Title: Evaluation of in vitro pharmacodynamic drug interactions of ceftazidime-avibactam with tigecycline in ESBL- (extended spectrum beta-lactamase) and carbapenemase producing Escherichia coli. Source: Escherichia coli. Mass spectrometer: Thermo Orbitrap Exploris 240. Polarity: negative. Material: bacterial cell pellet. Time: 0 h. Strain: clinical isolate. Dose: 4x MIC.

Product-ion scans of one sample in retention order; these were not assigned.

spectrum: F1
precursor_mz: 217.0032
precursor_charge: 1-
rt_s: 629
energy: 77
mz: [59.0139, 174.9935, 217.0036, 51.9443]
ab: [100, 31, 7, 3]

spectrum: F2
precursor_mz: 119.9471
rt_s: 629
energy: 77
mz: [61.9884, 70.5286, 81.4194, 52.8264, 63.9973]
ab: [100, 9, 7, 7, 7]

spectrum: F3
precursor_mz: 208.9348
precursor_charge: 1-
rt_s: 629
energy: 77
mz: [202.8519, 94.4275, 133.6800]
ab: [100, 93, 92]

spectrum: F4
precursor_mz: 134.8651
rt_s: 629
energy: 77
mz: [134.8657, 100.5216, 126.6645, 96.2566]
ab: [100, 4, 4, 4]

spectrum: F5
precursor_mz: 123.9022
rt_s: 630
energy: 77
mz: [123.9024, 111.6410, 45.9218]
ab: [100, 11, 8]

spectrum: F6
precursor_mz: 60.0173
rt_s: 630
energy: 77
mz: [60.0173]
ab: [100]

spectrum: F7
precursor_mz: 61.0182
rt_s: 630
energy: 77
mz: [61.0182]
ab: [100]

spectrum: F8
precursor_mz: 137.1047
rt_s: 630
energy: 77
mz: [137.1047, 108.9460]
ab: [100, 9]

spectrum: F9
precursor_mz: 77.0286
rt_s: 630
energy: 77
mz: [77.0286]
ab: [100]

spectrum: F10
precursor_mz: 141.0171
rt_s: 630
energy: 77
mz: [59.0139]
ab: [100]

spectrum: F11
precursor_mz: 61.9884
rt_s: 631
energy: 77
mz: [61.9885, 45.9935]
ab: [100, 8]

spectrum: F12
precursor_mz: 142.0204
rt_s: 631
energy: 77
mz: [60.0173, 59.0139, 53.5958, 105.7047, 115.5947, 56.7172, 65.8162, 81.3571, 135.5217, 55.1539, 48.3527, 119.1040]
ab: [100, 92, 9, 8, 8, 8, 8, 7, 7, 7, 7, 7]

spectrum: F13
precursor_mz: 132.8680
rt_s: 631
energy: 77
mz: [132.8681, 46.0220, 66.0944, 83.8972]
ab: [100, 5, 4, 4]

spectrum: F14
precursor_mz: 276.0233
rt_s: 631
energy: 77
mz: [168.9940, 171.0091, 185.0246, 196.9996, 190.8673, 229.0162, 75.9027]
ab: [100, 99, 50, 37, 35, 34, 32]

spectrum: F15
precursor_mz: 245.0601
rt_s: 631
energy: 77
mz: [160.0830, 61.9886, 98.0631, 232.9752, 98.8895, 181.9821]
ab: [100, 41, 18, 16, 15, 13]

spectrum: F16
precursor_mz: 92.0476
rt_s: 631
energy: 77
mz: [92.0478, 65.0147, 73.8967, 75.9190]
ab: [100, 24, 19, 15]

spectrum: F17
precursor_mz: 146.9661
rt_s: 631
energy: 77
mz: [61.9885, 45.9935, 146.9663]
ab: [100, 4, 1]

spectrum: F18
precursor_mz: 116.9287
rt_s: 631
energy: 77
mz: [116.9288, 99.9259, 73.0296, 82.9071]
ab: [100, 35, 6, 3]

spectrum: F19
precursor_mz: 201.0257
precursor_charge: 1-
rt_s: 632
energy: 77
mz: [59.0139, 201.0263, 157.0362, 73.1004]
ab: [100, 8, 7, 2]

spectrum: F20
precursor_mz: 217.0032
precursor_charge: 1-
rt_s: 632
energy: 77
mz: [59.0139, 174.9926, 217.0028, 60.0134]
ab: [100, 23, 9, 3]

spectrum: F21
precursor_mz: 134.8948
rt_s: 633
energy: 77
mz: [134.8949, 99.9259, 101.2851, 70.7451, 77.3067, 70.1529, 49.2169]
ab: [100, 14, 9, 7, 6, 5, 5]

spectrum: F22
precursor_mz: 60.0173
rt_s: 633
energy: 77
mz: [60.0173]
ab: [100]

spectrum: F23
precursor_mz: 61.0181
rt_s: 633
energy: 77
mz: [61.0181, 60.9934]
ab: [100, 1]

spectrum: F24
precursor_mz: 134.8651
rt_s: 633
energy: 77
mz: [134.8656, 99.9263, 89.0744, 79.0419]
ab: [100, 8, 6, 4]

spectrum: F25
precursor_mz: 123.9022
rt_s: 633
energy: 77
mz: [123.9023, 50.2943, 100.5348, 48.3769]
ab: [100, 10, 10, 10]

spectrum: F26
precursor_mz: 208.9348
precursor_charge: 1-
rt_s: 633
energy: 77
mz: [51.0363, 160.2578, 127.4191]
ab: [100, 76, 65]

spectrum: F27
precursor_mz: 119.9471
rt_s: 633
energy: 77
mz: [61.9885, 69.4659, 63.2516, 90.8367]
ab: [100, 10, 9, 9]

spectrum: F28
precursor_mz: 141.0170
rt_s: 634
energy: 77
mz: [59.0139]
ab: [100]

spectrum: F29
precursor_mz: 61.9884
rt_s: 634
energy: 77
mz: [61.9885, 45.9935]
ab: [100, 8]

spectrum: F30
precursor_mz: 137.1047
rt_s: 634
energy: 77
mz: [137.1046, 94.0114]
ab: [100, 9]

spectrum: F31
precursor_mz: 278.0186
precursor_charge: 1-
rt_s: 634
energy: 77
mz: [173.0041, 170.9894, 73.1636, 61.5972, 132.0272, 55.5189]
ab: [100, 89, 87, 77, 75, 70]

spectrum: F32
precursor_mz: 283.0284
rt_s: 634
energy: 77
mz: [59.0142, 201.0247, 166.9454]
ab: [100, 34, 26]

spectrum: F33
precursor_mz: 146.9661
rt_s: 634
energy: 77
mz: [61.9885, 45.9935, 146.9660]
ab: [100, 3, 1]

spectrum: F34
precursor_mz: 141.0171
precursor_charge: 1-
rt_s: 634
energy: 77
mz: [60.0173, 59.0139, 128.8495, 73.0712]
ab: [100, 82, 8, 7]

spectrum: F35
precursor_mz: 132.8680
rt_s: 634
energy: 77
mz: [132.8680, 42.0370, 108.8711]
ab: [100, 4, 4]

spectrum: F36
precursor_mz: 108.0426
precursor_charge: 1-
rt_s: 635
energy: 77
mz: [77.0286, 108.0429, 64.9784, 60.9929]
ab: [100, 53, 17, 16]

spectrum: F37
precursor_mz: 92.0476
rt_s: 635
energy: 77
mz: [92.0474, 65.0149, 88.9404]
ab: [100, 21, 16]

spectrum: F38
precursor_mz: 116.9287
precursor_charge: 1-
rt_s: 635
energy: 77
mz: [116.9288, 99.9258, 73.0296, 71.0506, 114.0125]
ab: [100, 35, 4, 3, 3]

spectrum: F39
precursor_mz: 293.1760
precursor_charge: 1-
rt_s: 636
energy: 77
mz: [221.1547, 220.1476, 236.1057, 104.8597]
ab: [100, 66, 62, 10]

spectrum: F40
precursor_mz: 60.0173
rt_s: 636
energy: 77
mz: [60.0173, 59.0140]
ab: [100, 1]

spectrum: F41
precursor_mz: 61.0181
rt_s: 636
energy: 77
mz: [61.0181]
ab: [100]

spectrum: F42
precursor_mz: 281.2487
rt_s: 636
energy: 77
mz: [281.2486, 208.3837]
ab: [100, 10]

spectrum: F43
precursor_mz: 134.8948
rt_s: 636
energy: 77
mz: [134.8948, 99.9261, 113.8631]
ab: [100, 10, 5]

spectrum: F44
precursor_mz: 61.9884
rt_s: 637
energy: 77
mz: [61.9885, 45.9935]
ab: [100, 6]

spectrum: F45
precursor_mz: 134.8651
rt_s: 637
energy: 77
mz: [134.8654, 99.9260, 55.9342, 62.0326]
ab: [100, 18, 5, 5]

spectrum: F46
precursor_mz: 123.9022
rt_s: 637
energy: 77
mz: [123.9024, 104.4967, 43.7443, 79.4764, 48.9486, 57.1638]
ab: [100, 8, 8, 8, 8, 8]

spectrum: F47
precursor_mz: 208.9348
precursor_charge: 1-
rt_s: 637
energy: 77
mz: [175.3945, 52.9418, 123.1678, 48.5605, 96.0981]
ab: [100, 78, 77, 76, 74]

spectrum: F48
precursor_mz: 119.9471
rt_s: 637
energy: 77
mz: [61.9885, 77.9693, 62.1515, 65.1518]
ab: [100, 11, 9, 9]

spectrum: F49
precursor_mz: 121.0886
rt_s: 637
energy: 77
mz: [121.0891, 61.2482, 50.7107, 48.3523]
ab: [100, 20, 18, 15]

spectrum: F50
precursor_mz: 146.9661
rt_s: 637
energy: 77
mz: [61.9884, 45.9935, 146.9668]
ab: [100, 3, 1]

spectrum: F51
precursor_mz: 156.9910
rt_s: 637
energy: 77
mz: [59.0139, 46.2608, 135.1253]
ab: [100, 5, 5]

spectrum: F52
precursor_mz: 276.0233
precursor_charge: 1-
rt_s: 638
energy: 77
mz: [168.9936, 171.0095, 111.9488, 197.0001, 229.0162, 185.0252, 66.0958, 83.9111, 59.9264]
ab: [100, 56, 31, 26, 23, 21, 19, 17, 15]

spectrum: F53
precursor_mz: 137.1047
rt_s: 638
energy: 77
mz: [137.1046, 43.8762]
ab: [100, 9]

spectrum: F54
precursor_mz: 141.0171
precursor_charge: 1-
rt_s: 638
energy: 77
mz: [59.0139]
ab: [100]

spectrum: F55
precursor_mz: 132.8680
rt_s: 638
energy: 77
mz: [132.8681, 79.3647, 130.4337, 47.3210]
ab: [100, 5, 5, 4]

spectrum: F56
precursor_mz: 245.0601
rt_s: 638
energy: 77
mz: [160.0819, 61.9885, 160.1264, 114.9026, 178.0145]
ab: [100, 58, 20, 19, 17]

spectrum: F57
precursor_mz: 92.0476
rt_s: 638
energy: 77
mz: [92.0479, 65.0147, 72.6590, 52.6852, 41.3562, 49.2114, 42.1567]
ab: [100, 49, 24, 23, 23, 22, 21]

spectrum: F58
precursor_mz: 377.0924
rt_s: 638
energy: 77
mz: [168.9934, 196.9998, 109.0241, 243.9178]
ab: [100, 97, 90, 77]

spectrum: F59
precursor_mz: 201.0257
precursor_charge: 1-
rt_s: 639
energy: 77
mz: [59.0139, 201.0257, 157.0363, 70.9777, 127.0981]
ab: [100, 10, 6, 2, 2]

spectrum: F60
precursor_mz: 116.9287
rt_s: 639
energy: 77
mz: [116.9287, 99.9260, 73.0295, 40.2961]
ab: [100, 42, 4, 3]

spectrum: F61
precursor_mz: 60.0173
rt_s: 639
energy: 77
mz: [60.0173]
ab: [100]

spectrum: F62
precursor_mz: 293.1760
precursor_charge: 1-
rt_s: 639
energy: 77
mz: [221.1548, 236.1063, 220.1475, 95.0597]
ab: [100, 55, 53, 10]

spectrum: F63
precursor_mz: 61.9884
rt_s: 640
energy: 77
mz: [61.9885, 45.9935]
ab: [100, 6]
